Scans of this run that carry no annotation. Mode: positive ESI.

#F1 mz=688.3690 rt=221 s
149.024(8)
391.287(17)
392.289(14)
393.289(10)
431.228(27)
511.250(8)
549.270(17)
551.287(45)
671.346(62)
688.370(100)

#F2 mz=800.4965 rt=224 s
59.063(2)
149.023(7)
167.033(2)
279.163(3)
280.168(3)
391.286(18)
392.286(26)
393.292(15)
782.550(2)
800.502(100)

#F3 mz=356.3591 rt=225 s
59.063(97)
88.113(15)
227.131(10)
239.153(13)
249.187(18)
253.144(21)
321.266(9)
339.268(26)
339.327(21)
356.360(100)

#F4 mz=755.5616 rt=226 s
126.021(4)
337.253(6)
355.264(5)
462.267(28)
480.279(100)
498.288(56)
720.522(2)
738.533(44)
755.563(54)

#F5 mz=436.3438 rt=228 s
149.022(28)
167.036(7)
251.040(2)
261.041(5)
279.161(5)
377.131(9)
391.284(43)
395.131(3)
419.361(3)
436.342(100)

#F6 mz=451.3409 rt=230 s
59.063(31)
60.066(6)
60.084(5)
173.078(9)
301.138(3)
392.278(2)
392.304(2)
433.398(2)
434.306(2)
451.346(100)

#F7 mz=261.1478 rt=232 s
54.987(19)
60.047(14)
98.977(100)
99.982(13)
139.999(15)
141.002(31)
158.992(16)
159.995(17)
160.017(11)
160.039(25)

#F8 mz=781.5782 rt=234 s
184.069(7)
337.252(7)
355.263(7)
462.271(24)
464.283(77)
480.279(90)
498.287(35)
746.539(12)
746.564(7)
764.546(100)

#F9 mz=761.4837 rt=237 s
163.111(3)
179.103(3)
217.158(6)
219.174(46)
508.276(8)
632.340(7)
688.393(5)
726.433(3)
744.462(5)
761.486(100)

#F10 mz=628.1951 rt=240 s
223.065(20)
266.998(13)
281.052(14)
297.085(5)
341.020(15)
355.070(82)
371.100(100)
429.090(11)
445.118(24)
628.191(95)

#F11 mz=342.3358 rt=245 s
227.206(2)
301.141(100)
302.138(3)
307.295(3)
325.309(20)
342.335(10)

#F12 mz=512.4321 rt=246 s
379.352(13)
381.332(19)
399.327(12)
417.324(12)
417.347(11)
421.359(12)
435.347(40)
477.347(25)
495.233(14)
495.366(100)

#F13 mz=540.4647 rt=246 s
102.128(62)
105.027(19)
253.110(14)
301.136(16)
372.990(23)
499.331(44)
505.467(21)
523.415(28)
523.441(15)
540.457(100)

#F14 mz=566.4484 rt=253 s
88.112(12)
161.130(2)
243.209(2)
369.349(100)
479.372(2)

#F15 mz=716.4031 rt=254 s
119.086(14)
391.282(3)
411.198(3)
431.227(13)
497.201(5)
563.287(8)
565.302(38)
614.178(12)
699.372(91)
716.403(100)

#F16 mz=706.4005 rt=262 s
88.113(17)
316.196(3)
413.261(10)
428.296(5)
616.163(2)
660.128(2)
689.367(2)
689.483(4)
689.520(4)
706.398(100)

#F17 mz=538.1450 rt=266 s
207.032(40)
223.063(100)
281.051(91)
297.083(10)
299.063(19)
397.374(17)
480.255(10)
503.102(11)
521.115(52)
538.150(59)

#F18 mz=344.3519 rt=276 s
98.985(5)
174.988(3)
215.025(3)
250.999(5)
251.044(2)
303.146(5)
327.010(11)
327.079(45)
327.214(2)
344.349(100)

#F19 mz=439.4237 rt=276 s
59.062(15)
88.113(7)
102.091(46)
102.128(67)
155.027(9)
321.319(10)
338.324(8)
338.346(24)
398.294(25)
439.426(100)

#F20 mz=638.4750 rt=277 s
301.140(11)
377.091(4)
621.311(100)

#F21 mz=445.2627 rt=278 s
164.983(10)
167.069(17)
174.148(4)
175.146(6)
179.001(15)
247.061(5)
404.299(5)
427.253(100)
427.360(39)
428.373(9)

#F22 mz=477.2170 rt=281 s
215.143(11)
223.052(16)
243.173(4)
271.206(20)
279.115(31)
305.034(16)
335.178(60)
361.097(45)
417.160(100)
477.219(9)

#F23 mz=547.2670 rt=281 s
59.062(18)
157.096(1)
269.140(10)
413.261(4)
413.334(6)
422.904(3)
530.366(5)
547.269(100)

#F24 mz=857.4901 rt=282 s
219.172(5)
237.114(3)
237.156(4)
275.084(6)
318.093(2)
413.265(4)
579.261(5)
643.296(16)
797.429(81)
857.493(100)

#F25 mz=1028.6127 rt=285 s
391.284(3)
509.186(3)
565.245(7)
621.311(100)
638.338(42)
1028.616(17)

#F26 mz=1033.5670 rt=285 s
413.265(38)
643.294(65)
1033.573(100)

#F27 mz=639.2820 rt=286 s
335.178(8)
336.181(10)
453.124(7)
454.127(9)
509.186(16)
510.189(21)
565.249(11)
566.251(31)
621.312(9)
622.314(100)

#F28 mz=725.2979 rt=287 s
622.317(3)
623.319(4)
624.319(9)
643.293(100)
684.237(4)
725.294(54)

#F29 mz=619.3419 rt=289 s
334.246(42)
337.153(29)
352.256(59)
560.156(25)
560.178(33)
565.245(22)
601.462(100)
601.481(50)
602.412(39)
602.463(52)

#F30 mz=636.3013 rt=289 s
321.168(8)
337.160(11)
507.165(6)
509.186(6)
601.469(26)
601.495(7)
619.296(100)
619.480(59)
621.302(14)
621.328(5)

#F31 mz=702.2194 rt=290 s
223.064(9)
281.051(9)
341.018(15)
355.070(39)
371.101(42)
429.087(28)
445.119(30)
643.291(15)
667.174(10)
702.213(100)

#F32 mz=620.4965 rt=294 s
309.242(3)
334.239(8)
352.252(10)
366.266(3)
509.185(9)
555.268(3)
565.249(7)
602.478(16)
603.469(9)
620.488(100)

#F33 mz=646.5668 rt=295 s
253.196(9)
271.206(6)
307.243(5)
325.253(6)
335.238(12)
353.249(70)
371.259(92)
389.270(100)
611.505(6)
629.515(16)

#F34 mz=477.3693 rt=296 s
59.063(28)
301.140(3)
305.038(2)
335.170(11)
391.294(2)
417.161(8)
417.330(2)
449.373(2)
460.284(5)
477.368(100)

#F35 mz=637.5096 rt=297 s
352.253(3)
366.267(7)
509.185(8)
565.247(15)
581.099(3)
584.469(3)
602.484(13)
620.493(64)
621.311(100)
637.511(15)

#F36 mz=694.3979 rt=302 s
407.255(2)
579.536(100)
694.403(31)

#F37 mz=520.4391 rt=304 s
88.113(100)
102.124(12)
130.160(9)
184.071(30)
215.134(5)
460.840(6)
502.333(8)
503.320(29)
503.366(6)
503.393(9)

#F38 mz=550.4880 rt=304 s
88.113(100)
221.088(11)
291.227(13)
438.196(31)
490.259(66)
490.271(17)
494.261(28)
509.235(17)
533.308(32)
533.542(6)

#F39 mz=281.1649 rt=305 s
121.027(3)
122.031(3)
123.035(4)
149.022(62)
150.027(86)
151.028(100)
205.087(4)
206.090(5)
207.090(15)
281.167(24)

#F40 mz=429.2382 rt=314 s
59.062(4)
165.090(17)
177.090(2)
191.113(2)
328.081(1)
345.284(2)
380.365(1)
411.367(4)
412.391(2)
429.239(100)

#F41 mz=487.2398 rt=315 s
97.076(7)
117.011(5)
147.019(7)
165.034(6)
301.138(4)
343.093(4)
361.095(4)
417.158(100)
445.353(6)
487.243(54)

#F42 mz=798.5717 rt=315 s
149.023(6)
167.033(2)
184.073(6)
279.155(2)
391.283(41)
615.498(3)
739.491(4)
780.555(14)
781.589(2)
798.567(100)

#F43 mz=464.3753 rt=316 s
74.098(43)
302.151(3)
345.157(3)
391.275(5)
417.324(7)
429.372(11)
446.382(6)
447.120(4)
447.326(6)
464.377(100)

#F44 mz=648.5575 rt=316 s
159.116(3)
319.248(2)
337.256(12)
355.264(74)
373.274(85)
391.285(100)
613.522(4)
631.533(10)
648.558(53)

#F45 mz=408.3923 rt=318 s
71.088(3)
113.132(3)
149.022(100)
167.033(13)
261.148(4)
279.159(9)
391.284(61)

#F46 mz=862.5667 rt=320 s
518.485(3)
519.493(4)
520.506(7)
682.547(5)
700.573(4)
723.537(3)
803.434(3)
804.555(13)
844.608(20)
862.577(100)

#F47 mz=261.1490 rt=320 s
59.060(5)
97.995(16)
98.977(100)
99.981(37)
141.003(33)
158.997(40)
201.056(50)
220.067(6)
244.119(25)

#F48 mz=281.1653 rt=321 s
121.028(4)
122.031(3)
123.034(3)
149.022(58)
150.026(79)
151.028(100)
205.085(3)
206.089(6)
207.092(19)
281.165(29)

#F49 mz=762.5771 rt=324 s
184.073(13)
219.175(2)
550.493(2)
551.493(7)
573.489(3)
704.522(100)
762.575(65)

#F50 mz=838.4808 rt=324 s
184.073(4)
779.551(3)
780.547(52)
826.541(3)
838.482(100)

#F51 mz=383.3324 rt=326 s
57.076(1)
282.294(1)
301.139(58)
324.332(1)
331.335(4)
349.345(5)
366.372(50)
383.329(100)

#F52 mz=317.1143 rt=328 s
59.066(3)
88.117(4)
128.956(5)
256.962(9)
256.979(3)
258.253(3)
264.254(3)
282.262(5)
300.262(3)
317.114(100)

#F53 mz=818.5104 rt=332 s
59.062(4)
184.073(7)
219.174(3)
711.534(2)
730.535(9)
731.542(64)
745.462(2)
759.433(10)
801.514(2)
818.522(100)

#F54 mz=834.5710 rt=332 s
311.238(3)
313.274(14)
385.273(3)
641.520(6)
649.520(2)
693.443(4)
752.521(22)
776.511(3)
776.572(3)
834.568(100)

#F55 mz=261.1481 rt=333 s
98.974(100)
99.985(18)
140.001(21)
141.004(14)
158.998(44)
159.038(78)
159.997(67)
201.067(25)
242.941(37)
243.143(9)

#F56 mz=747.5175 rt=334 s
184.072(19)
301.141(86)
469.328(5)
469.364(56)
575.505(26)
689.558(100)
741.539(3)
742.540(2)
742.571(4)
747.525(66)

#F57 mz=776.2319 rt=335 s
184.073(12)
355.069(28)
371.102(34)
429.091(15)
445.120(17)
593.456(36)
717.444(40)
730.538(32)
741.195(14)
776.232(100)

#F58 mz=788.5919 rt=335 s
184.073(12)
599.505(7)
730.538(100)
788.591(28)

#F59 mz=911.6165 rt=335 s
516.309(1)
517.301(1)
651.532(1)
752.529(1)
753.512(1)
767.469(3)
826.536(15)
829.535(1)
867.531(5)
911.619(100)

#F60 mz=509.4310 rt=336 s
59.063(23)
119.028(6)
191.105(2)
293.219(3)
301.146(3)
391.314(5)
409.335(3)
451.382(21)
491.485(3)
509.433(100)

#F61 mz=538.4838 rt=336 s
88.113(34)
177.093(4)
321.246(4)
373.304(8)
391.315(8)
409.332(7)
451.379(44)
480.289(6)
505.090(4)
538.484(100)

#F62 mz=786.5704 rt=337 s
184.071(2)
311.256(4)
313.274(11)
337.274(10)
339.290(8)
513.310(1)
575.504(35)
593.513(6)
645.471(2)
786.573(100)

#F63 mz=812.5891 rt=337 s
184.073(15)
569.450(2)
601.516(2)
752.523(4)
754.535(100)
804.553(37)

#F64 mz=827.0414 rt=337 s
146.981(4)
184.074(4)
622.492(8)
643.467(44)
644.471(78)
767.460(39)
768.466(100)
809.584(7)
827.042(8)

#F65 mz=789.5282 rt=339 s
184.073(14)
600.508(3)
730.545(6)
731.541(100)
752.521(5)
780.554(8)
781.549(4)
781.578(2)

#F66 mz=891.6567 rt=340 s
184.073(6)
613.520(16)
614.523(88)
761.585(5)
804.556(100)
806.504(4)
829.499(3)
833.586(5)
874.554(21)
891.653(12)

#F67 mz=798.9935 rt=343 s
184.075(100)
391.294(24)
496.338(28)
497.338(8)
618.536(7)
618.592(7)
756.544(21)
778.554(6)
780.581(25)
781.548(10)

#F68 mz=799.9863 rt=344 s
184.075(100)
219.171(11)
497.332(26)
518.310(6)
518.331(6)
627.515(7)
756.558(71)
781.554(6)
783.505(13)
783.530(13)

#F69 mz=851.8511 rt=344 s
184.074(8)
647.502(7)
669.479(100)
793.474(83)
793.557(14)
830.569(10)
831.562(9)
831.606(5)
832.574(5)
833.599(3)

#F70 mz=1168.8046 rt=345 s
756.552(87)
757.543(6)
757.569(7)
778.531(89)
779.538(34)
780.547(85)
781.560(11)
802.531(33)
803.539(18)
1168.804(100)

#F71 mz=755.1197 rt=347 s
184.073(100)
185.076(15)
572.474(6)
730.556(3)
753.517(4)

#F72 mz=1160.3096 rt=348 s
756.556(59)
757.563(43)
758.570(16)
778.534(74)
779.529(39)
780.556(21)
781.560(20)
802.532(22)
807.570(18)
1160.324(100)

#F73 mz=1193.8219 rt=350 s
778.534(23)
779.546(11)
780.559(22)
802.533(46)
803.540(23)
806.560(8)
828.550(25)
829.556(12)
852.549(5)
1193.817(100)

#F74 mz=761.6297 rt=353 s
184.073(23)
703.575(100)

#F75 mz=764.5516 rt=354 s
184.073(20)
579.531(5)
623.500(6)
666.489(5)
703.572(5)
704.578(10)
706.538(45)
725.555(20)
745.480(4)
764.558(100)

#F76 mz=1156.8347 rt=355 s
703.576(41)
725.558(77)
726.565(34)
727.560(12)
782.579(9)
804.553(39)
805.558(25)
806.563(17)
828.541(16)
1156.837(100)

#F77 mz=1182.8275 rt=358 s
745.477(5)
756.554(5)
778.535(31)
779.542(15)
782.571(7)
804.546(66)
805.552(27)
806.567(7)
828.547(5)
1182.819(100)

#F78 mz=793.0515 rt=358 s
184.073(41)
621.494(16)
745.480(16)
756.565(42)
757.558(36)
778.538(46)
779.541(53)
782.573(100)
785.579(14)
793.053(27)

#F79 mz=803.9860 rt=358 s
146.981(8)
184.073(32)
599.503(14)
621.489(86)
745.478(100)
745.558(29)
778.541(15)
782.572(30)
783.573(33)
784.577(13)

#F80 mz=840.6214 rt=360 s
184.073(11)
782.570(100)
840.613(34)

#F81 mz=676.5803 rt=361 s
355.264(10)
373.276(11)
391.285(14)
557.163(4)
616.177(100)
617.179(5)

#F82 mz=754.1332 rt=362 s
146.982(11)
549.488(23)
571.472(66)
695.464(100)
752.132(4)

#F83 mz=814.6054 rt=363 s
184.074(28)
603.538(3)
673.522(2)
754.541(4)
756.555(100)

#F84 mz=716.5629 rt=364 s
184.073(17)
264.271(6)
506.489(3)
518.492(10)
520.497(1)
536.504(12)
554.522(1)
575.486(1)
698.555(31)
716.563(100)

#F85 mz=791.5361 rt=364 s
184.073(10)
369.352(5)
370.357(5)
404.390(2)
405.394(2)
732.553(9)
733.559(100)
754.533(7)

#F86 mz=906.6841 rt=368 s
184.072(5)
341.304(2)
342.308(3)
627.534(18)
628.541(26)
629.540(100)
806.565(52)
807.574(4)
889.573(25)
906.683(6)

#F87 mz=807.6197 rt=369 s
86.098(5)
125.000(11)
184.073(100)
184.857(7)
184.963(5)
185.075(39)
496.340(4)
497.343(5)
624.504(3)
804.999(31)

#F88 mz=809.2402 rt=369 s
125.000(4)
184.073(100)
185.076(41)
186.078(23)
187.080(3)
806.998(8)

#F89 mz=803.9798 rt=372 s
146.981(3)
184.073(35)
599.502(4)
621.485(62)
745.478(68)
758.568(100)
759.577(9)
782.568(27)
783.573(23)
784.572(8)

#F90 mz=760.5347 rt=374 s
86.097(3)
124.999(7)
184.072(100)
185.075(58)
186.077(35)
497.341(3)
498.346(2)
758.151(15)

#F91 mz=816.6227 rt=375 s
184.072(14)
758.569(100)
782.568(4)
783.570(4)
816.616(27)

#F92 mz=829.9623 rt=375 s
184.074(100)
627.558(7)
646.484(16)
647.489(26)
647.514(11)
759.560(13)
784.573(25)
808.589(8)
809.597(14)
810.573(19)

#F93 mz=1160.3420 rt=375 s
184.072(5)
721.478(10)
758.569(65)
759.577(8)
780.547(100)
781.558(14)
782.569(33)
804.550(54)
805.570(5)
1160.337(32)

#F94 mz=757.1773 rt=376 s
125.002(3)
184.074(100)
185.075(8)
502.355(11)
755.531(4)

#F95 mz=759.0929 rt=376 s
86.098(6)
125.000(13)
166.063(3)
184.073(100)
184.857(5)
184.962(5)
185.075(20)
496.340(5)
756.152(6)
757.153(7)

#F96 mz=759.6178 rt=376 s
86.098(5)
125.000(11)
184.073(100)
184.857(8)
184.964(3)
185.075(44)
496.341(4)
497.343(6)
576.507(3)
757.153(25)

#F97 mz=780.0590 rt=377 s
146.981(8)
184.073(15)
575.503(16)
597.485(74)
721.476(100)
758.562(34)
759.573(26)
760.578(12)

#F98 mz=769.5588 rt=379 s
184.073(15)
194.057(10)
575.504(4)
576.506(9)
597.484(8)
600.506(4)
721.478(10)
758.567(82)
759.571(11)
769.563(100)

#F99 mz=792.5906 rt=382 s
184.073(22)
650.521(2)
651.525(17)
758.570(5)
759.574(4)
782.573(3)
783.572(3)
784.586(65)
785.589(3)
792.582(100)

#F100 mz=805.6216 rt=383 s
184.073(41)
185.075(3)
622.483(3)
650.520(2)
746.483(3)
747.573(12)
784.585(100)
785.588(93)
786.592(9)

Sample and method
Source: Mus musculus
This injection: material: plasma; strain: C57BL/6; treatment: control diet; time: 16 weeks of age
Dataset: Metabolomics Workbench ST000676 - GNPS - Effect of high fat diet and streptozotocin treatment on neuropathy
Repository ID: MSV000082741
